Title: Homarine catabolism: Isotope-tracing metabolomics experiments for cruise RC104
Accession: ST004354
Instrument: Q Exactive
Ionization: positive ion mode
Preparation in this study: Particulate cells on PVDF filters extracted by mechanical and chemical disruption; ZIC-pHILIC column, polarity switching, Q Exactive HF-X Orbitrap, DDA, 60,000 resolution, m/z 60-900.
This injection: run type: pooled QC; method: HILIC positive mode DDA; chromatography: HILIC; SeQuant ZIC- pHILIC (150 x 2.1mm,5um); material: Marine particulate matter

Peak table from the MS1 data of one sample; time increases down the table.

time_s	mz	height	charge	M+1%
565	270.1478	1.1e4	-	-
565	354.0883	7.9e3	-	-
565	170.1286	7.8e3	-	-
566	176.1280	1.9e4	-	-
566	263.9097	1.0e4	-	-
566	251.9331	9.5e3	-	-
567	118.0749	2.3e4	-	-
567	145.0970	1.9e4	-	-
567	299.1597	1.4e4	-	-
567	198.9303	7.7e3	-	-
569	117.0677	3.9e4	-	-
569	89.0795	1.5e4	-	-
569	198.9968	1.2e4	-	-
569	802.9623	9.1e3	-	-
569	96.0448	8.2e3	-	-
569	116.3949	7.9e3	-	-
569	201.0868	7.8e3	-	-
570	192.1228	2.1e4	-	-
570	196.0966	1.9e4	-	-
571	122.0845	3.7e4	-	-
571	239.9566	3.5e4	-	-
571	114.0551	1.3e4	-	-
571	263.1599	9.1e3	-	-
571	104.1073	8.8e3	-	-
573	84.0578	2.2e4	-	-
573	121.0875	1.6e4	-	-
573	228.2319	1.4e4	-	-
573	234.1334	8.3e3	-	-
574	218.1132	3.2e4	-	-
574	167.0493	1.9e4	-	-
575	172.0367	4.2e4	-	-
575	215.0429	1.8e4	-	-
575	236.0737	8.2e3	-	-
575	245.0588	7.8e3	-	-
575	182.1174	7.7e3	-	-
577	252.1438	1.7e4	-	-
577	247.1003	1.2e4	-	-
577	751.0245	8.1e3	-	-
578	156.1018	2.2e4	-	-
578	146.0922	2.0e4	-	-
578	127.0502	1.4e4	-	-
580	160.0177	7.7e3	-	-
581	761.0101	4.6e4	-	-
581	188.0916	1.1e4	-	-
582	170.0480	3.3e4	-	-
582	143.0675	1.4e4	-	-
582	186.1123	1.3e4	-	-
582	184.1330	9.9e3	-	-
582	179.1621	7.5e3	-	-
584	203.0431	1.2e4	-	-
584	157.9872	8.2e3	-	-
585	74.5311	8.4e3	-	-
585	147.0762	7.7e3	-	-
586	765.0037	7.9e3	-	-
586	192.1745	7.8e3	-	-
588	133.0987	4.1e4	-	-
588	303.1546	4.0e4	-	-
588	182.0938	3.2e4	-	-
588	95.0495	2.3e4	-	-
588	95.0475	1.5e4	-	-
588	222.9904	9.4e3	-	-
589	135.0841	1.9e4	-	-
590	763.0070	2.3e4	-	-
590	215.0873	1.2e4	-	-
590	381.9994	1.2e4	-	-
590	260.1491	1.0e4	-	-
592	140.0105	2.6e4	-	-
592	180.1017	1.5e4	-	-
592	574.0343	1.2e4	-	-
592	383.9966	1.1e4	-	-
593	272.1336	1.7e4	-	-
593	315.1546	1.2e4	-	-
593	577.0299	1.1e4	-	-
593	212.0738	9.6e3	-	-
594	144.0783	4.5e4	-	-
594	245.1856	3.6e4	-	-
594	172.1330	1.4e4	-	-
594	345.0022	1.1e4	-	-
594	183.9957	9.8e3	-	-
595	136.0754	3.0e4	-	-
595	753.0213	2.8e4	-	-
595	578.0284	8.6e3	-	-
595	291.9328	8.0e3	-	-
596	173.0919	3.7e4	-	-
596	84.0578	3.0e4	-	-
596	216.0962	1.3e4	-	-
596	735.0407	1.3e4	-	-
598	131.7099	3.2e4	-	-
598	132.4954	3.0e4	-	-
598	165.0545	2.1e4	-	-
598	132.1295	2.1e4	-	-
598	656.0681	1.5e4	-	-
598	206.9869	1.2e4	-	-
598	187.1263	8.8e3	-	-
599	60.0581	3.1e4	-	-
599	132.1303	1.9e4	-	-
599	133.0633	1.3e4	-	-
599	234.9892	1.1e4	-	-
599	734.0426	1.1e4	-	-
599	157.1698	1.1e4	-	-
